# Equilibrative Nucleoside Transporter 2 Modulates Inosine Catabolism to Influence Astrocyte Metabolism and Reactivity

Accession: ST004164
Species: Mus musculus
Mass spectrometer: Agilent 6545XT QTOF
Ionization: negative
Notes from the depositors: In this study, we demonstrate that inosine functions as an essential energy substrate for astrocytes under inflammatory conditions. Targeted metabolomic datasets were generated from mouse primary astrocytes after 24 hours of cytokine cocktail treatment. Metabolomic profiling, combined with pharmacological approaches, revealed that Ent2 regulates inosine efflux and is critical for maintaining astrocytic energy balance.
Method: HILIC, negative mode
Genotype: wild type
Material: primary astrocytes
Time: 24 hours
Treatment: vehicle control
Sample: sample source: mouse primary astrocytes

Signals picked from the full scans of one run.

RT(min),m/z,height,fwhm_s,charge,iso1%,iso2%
2.38,260.1,2.9e3,5,1,10,-
2.38,216.1,1.2e3,4,-,-,-
2.38,159.1,1.2e3,4,-,-,-
2.40,218.1,1.0e3,5,-,-,-
2.42,141.0,7.0e2,5,-,-,-
2.44,65.0,7.0e2,4,-,-,-
2.46,130.1,1.4e3,16,-,-,-
2.49,72.0,1.0e3,3,-,-,-
2.49,140.0,5.3e2,4,-,-,-
2.49,153.0,4.0e2,4,-,-,-
2.50,214.0,6.0e4,4,1,6,23
2.50,197.0,2.0e3,4,-,-,-
2.50,117.0,9.5e2,4,-,-,-
2.50,451.0,7.1e2,3,-,-,-
2.50,134.1,6.5e2,5,-,-,-
2.50,72.0,6.4e2,4,-,-,-
2.50,236.0,5.4e2,4,-,-,-
2.50,199.0,5.2e2,5,-,-,-
2.50,89.0,4.8e2,2,-,-,-
2.50,453.0,4.3e2,2,-,-,-
2.54,151.0,1.7e3,4,-,-,-
2.56,328.0,1.5e3,3,-,-,-
2.57,148.0,9.7e2,3,-,-,-
2.57,334.1,8.0e2,3,-,-,-
2.57,141.0,3.9e2,2,-,-,-
2.58,219.0,9.2e2,4,-,-,-
2.59,212.0,4.0e2,2,-,-,-
2.59,237.1,2.7e3,3,-,-,-
2.59,146.0,4.9e2,2,-,-,-
2.60,128.0,8.2e3,3,1,4,-
2.63,154.9,3.9e2,4,-,-,-
2.66,77.0,2.2e3,65,-,-,-
2.69,165.0,8.5e2,26,-,-,-
2.69,121.0,3.2e3,46,-,-,-
2.71,77.0,1.1e3,40,-,-,-
2.72,271.0,1.9e3,10,-,-,-
2.72,249.0,8.0e2,5,-,-,-
2.72,190.0,5.9e2,34,-,-,-
2.73,146.0,1.4e3,35,-,-,-
2.84,249.0,1.7e3,66,-,-,-
2.86,141.0,8.2e2,3,-,-,-
2.86,206.0,4.5e2,10,-,-,-
2.87,352.1,1.6e3,2,-,-,-
2.87,59.0,9.3e2,3,-,-,-
2.92,180.1,5.7e2,9,-,-,-
2.93,67.0,4.3e2,19,-,-,-
2.94,116.1,6.1e2,7,-,-,-
3.01,271.0,2.1e3,9,-,-,-
3.01,237.1,8.9e2,4,-,-,-
3.02,81.0,3.6e2,4,-,-,-
3.03,128.0,4.3e3,5,-,-,-
3.05,124.0,8.0e4,6,1,2,3
3.05,80.0,2.6e4,5,-,-,-
3.05,249.0,1.6e3,4,-,-,-
3.05,82.0,1.1e3,5,-,-,-
3.12,95.0,8.3e2,45,-,-,-
3.12,206.0,3.8e2,3,-,-,-
3.12,173.0,3.7e2,6,-,-,-
3.13,217.0,1.6e3,12,-,-,-
3.13,114.1,6.9e2,11,-,-,-
3.13,66.0,6.4e2,68,-,-,-
3.13,116.9,4.0e2,7,-,-,-
3.13,201.0,9.0e2,24,-,-,-
3.13,181.1,8.3e2,8,-,-,-
3.18,173.0,9.3e2,9,-,-,-
3.18,154.9,6.1e2,8,-,-,-
3.26,119.0,3.5e3,2,-,-,-
3.26,294.9,1.5e3,3,-,-,-
3.26,394.9,7.6e2,3,-,-,-
3.26,448.8,4.7e2,2,-,-,-
3.27,392.9,2.6e3,3,-,-,-
3.27,141.0,2.6e3,4,-,-,-
3.27,490.9,1.9e3,4,-,-,-
3.27,115.0,1.2e3,6,-,-,-
3.27,159.0,6.9e2,6,-,-,-
3.27,492.9,6.5e2,5,-,-,-
3.27,644.8,5.2e2,5,-,-,-
3.28,590.8,1.3e3,10,-,-,-
3.28,410.9,1.2e3,10,-,-,-
3.28,742.8,5.2e2,4,-,-,-
3.28,744.8,3.7e2,2,-,-,-
3.28,408.9,4.4e3,10,-,-,-
3.28,310.9,3.0e3,9,-,-,-
3.28,840.7,5.1e2,6,-,-,-
3.28,690.8,4.6e2,16,-,-,-
3.28,938.7,4.0e2,3,-,-,-
3.29,588.8,3.8e3,9,1,10,-
3.29,688.8,2.4e3,15,-,-,-
3.29,903.7,3.8e2,2,-,-,-
3.30,506.9,3.9e3,8,1,10,-
3.31,686.8,5.3e3,13,1,11,-
3.31,508.9,1.3e3,8,-,-,-
3.31,312.9,6.4e2,8,-,-,-
3.32,606.9,8.5e2,15,-,-,-
3.33,882.8,2.9e3,22,1,20,-
3.33,982.7,2.5e3,21,1,19,-
3.33,604.9,2.1e3,16,-,-,-
3.33,884.8,1.9e3,23,1,19,25
3.33,984.7,7.5e2,20,-,-,-
3.33,786.8,2.3e3,18,-,-,-
3.34,784.8,4.1e3,20,1,13,-
3.34,980.7,3.2e3,22,1,25,-
3.34,1080.7,1.2e3,20,1,28,-
3.34,160.0,6.3e2,25,-,-,-
3.34,788.8,5.2e2,21,-,-,-
3.36,1274.7,4.3e2,18,-,-,-
3.37,143.0,6.0e2,19,-,-,-
3.37,1082.7,4.1e2,21,-,-,-
3.38,1010.8,4.6e2,15,-,-,-
3.38,59.0,1.8e5,31,-,-,-
3.38,842.8,1.3e4,4,-,-,-
3.39,1078.7,1.5e3,20,1,32,-
3.39,1276.7,5.5e2,20,-,-,-
3.41,650.9,1.9e3,23,1,16,-
3.41,990.8,4.7e2,17,-,-,-
3.42,1178.7,7.1e2,21,-,-,-
3.42,1176.7,7.1e2,20,-,-,-
3.43,646.9,5.2e4,22,-,-,-
3.43,1059.7,3.8e2,17,-,-,-
3.44,648.9,1.7e4,22,-,-,-
3.47,846.8,1.4e3,20,-,-,-
3.49,647.9,3.7e3,22,-,-,-
3.51,1206.7,3.9e2,15,-,-,-
3.53,256.0,1.2e3,25,-,-,-
3.54,745.9,3.0e3,21,-,-,-
3.54,1237.7,4.1e2,14,1,76,-
3.55,844.8,8.3e3,20,1,13,-
3.55,1138.8,1.2e3,17,-,-,-
3.55,355.9,9.4e2,24,-,-,-
3.55,1235.7,5.6e2,14,-,-,-
3.55,1284.7,3.6e2,12,-,-,-
3.56,158.0,1.0e4,25,-,-,-
3.56,353.9,4.7e3,23,-,-,-
3.56,942.8,4.5e3,18,1,17,22
3.56,941.8,1.4e3,19,-,-,-
3.56,1039.8,1.2e3,18,-,-,-
3.56,356.9,7.2e2,23,-,-,-
3.57,744.8,3.5e4,21,-,-,-
3.57,842.8,1.8e4,16,-,-,-
3.57,746.8,1.4e4,21,-,-,-
3.57,549.9,3.2e3,22,-,-,-
3.57,1040.8,2.2e3,19,1,26,27
3.57,454.9,1.4e3,23,-,-,-
3.57,1089.8,3.9e2,13,-,-,-
3.58,1136.8,1.1e3,17,1,63,-
3.58,1139.8,4.7e2,11,1,93,-
3.58,157.0,4.0e5,25,-,-,-
3.58,352.9,1.1e5,23,-,-,-
3.58,255.0,2.6e4,24,-,-,-
3.58,159.0,1.8e4,25,-,-,-
3.58,354.9,1.5e4,23,-,-,-
3.58,550.9,1.2e4,22,-,-,-
3.58,940.8,7.5e3,18,-,-,-
3.58,257.0,2.7e3,24,-,-,-
3.58,748.8,1.9e3,21,-,-,-
3.58,1236.7,9.9e2,14,-,-,-
3.58,1234.7,8.3e2,16,-,-,-
3.58,1186.7,4.7e2,14,1,83,-
3.59,1038.8,2.9e3,18,-,-,-
3.59,843.8,2.0e3,21,-,-,-
3.59,1334.7,5.2e2,15,1,53,-
3.59,1285.7,3.9e2,12,1,74,-
3.60,548.9,4.7e4,22,-,-,-
3.60,1088.8,4.7e2,16,-,-,-
3.61,450.9,1.0e5,22,1,5,19
3.63,60.0,2.3e3,31,-,-,-
3.67,88.0,8.0e2,7,-,-,-
3.68,1022.8,9.0e2,3,-,-,-
3.68,964.8,5.3e2,3,-,-,-
3.68,866.8,5.2e2,2,-,-,-
3.68,434.9,3.5e4,3,1,5,13
3.68,532.9,1.4e4,2,1,7,21
3.68,630.9,1.3e4,3,1,9,23
3.68,728.9,9.5e3,3,-,-,-
3.68,826.9,5.4e3,3,1,11,-
3.68,730.9,3.1e3,3,-,-,-
3.68,924.8,2.3e3,3,1,19,-
3.68,828.8,2.2e3,3,-,-,-
3.68,768.8,5.6e2,3,-,-,-
3.69,337.0,3.3e4,2,1,5,9
3.69,239.0,2.0e4,2,1,5,5
3.69,516.9,1.3e4,1,-,-,-
3.69,614.9,1.2e4,2,-,-,-
3.69,712.9,8.4e3,2,-,-,-
3.69,810.9,5.4e3,1,-,-,-
3.69,616.9,2.3e3,2,-,-,-
3.69,812.9,2.1e3,1,-,-,-
3.69,908.9,1.9e3,1,-,-,-
3.69,1006.8,9.8e2,1,-,-,-
3.69,910.9,9.0e2,1,-,-,-
3.69,392.9,6.2e2,2,-,-,-
3.70,321.0,4.6e4,2,1,4,4
3.70,419.0,3.8e4,2,1,4,7
3.70,501.0,1.9e4,2,-,-,-
3.70,599.0,1.5e4,2,-,-,-
3.70,681.0,1.2e4,1,-,-,-
3.70,696.9,1.1e4,2,-,-,-
3.70,860.9,2.4e3,1,-,-,-
3.70,518.9,2.0e3,1,-,-,-
3.70,683.0,1.8e3,2,-,-,-
